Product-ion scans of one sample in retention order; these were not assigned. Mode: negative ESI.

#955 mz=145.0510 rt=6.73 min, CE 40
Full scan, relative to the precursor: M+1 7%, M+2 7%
> 60 %	54.9765,121.1076,133.8904

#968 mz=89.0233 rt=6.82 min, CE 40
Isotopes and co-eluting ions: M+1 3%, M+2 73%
> 60 %	89.0231
25–60 %	85.6013

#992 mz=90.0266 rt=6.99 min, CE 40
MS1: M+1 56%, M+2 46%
> 60 %	90.0267
25–60 %	76.2570

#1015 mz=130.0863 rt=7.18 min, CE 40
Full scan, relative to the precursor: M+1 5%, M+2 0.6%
> 60 %	130.0863
5–25 %	56.5976,58.8283,62.6791,66.0991,119.4956

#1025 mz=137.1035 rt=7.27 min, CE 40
> 60 %	137.1032
25–60 %	57.0547,62.6787,67.6343,85.2139,100.5635
5–25 %	54.7675,78.5796

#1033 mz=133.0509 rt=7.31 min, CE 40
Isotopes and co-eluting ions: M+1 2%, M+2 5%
> 60 %	133.0504
5–25 %	133.0407

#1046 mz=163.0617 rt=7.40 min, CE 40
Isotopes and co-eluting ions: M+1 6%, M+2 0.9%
> 60 %	110.7950,115.4439,121.0506,133.8865
25–60 %	96.7645

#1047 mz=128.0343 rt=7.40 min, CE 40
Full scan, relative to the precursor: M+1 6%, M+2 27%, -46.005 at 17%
> 60 %	128.0344
25–60 %	69.2374,89.1131,115.4466,116.9986,124.5230

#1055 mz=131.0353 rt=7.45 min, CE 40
> 60 %	89.0133,131.0355
25–60 %	65.0132

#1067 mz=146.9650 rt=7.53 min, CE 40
> 60 %	61.9872
5–25 %	54.5444,73.6550,117.1566,136.5790

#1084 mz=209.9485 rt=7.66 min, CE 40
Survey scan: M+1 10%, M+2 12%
> 60 %	61.9872
25–60 %	209.9489
5–25 %	50.7411,56.5495,98.5333,126.4470,129.4773,133.6377

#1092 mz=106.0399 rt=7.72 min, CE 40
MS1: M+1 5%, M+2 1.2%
> 60 %	106.0399
5–25 %	64.0180,65.0132
≤ 5 %	64.0148,86.0251

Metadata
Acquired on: Thermo Q Exactive Orbitrap
Material: DMEM with 10% fetal bovine serum
Run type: medium control
Sample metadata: chromatography: HILIC; SeQuant ZIC-pHILIC 5um polymer, 150x2.1mm; group: VEH
Project: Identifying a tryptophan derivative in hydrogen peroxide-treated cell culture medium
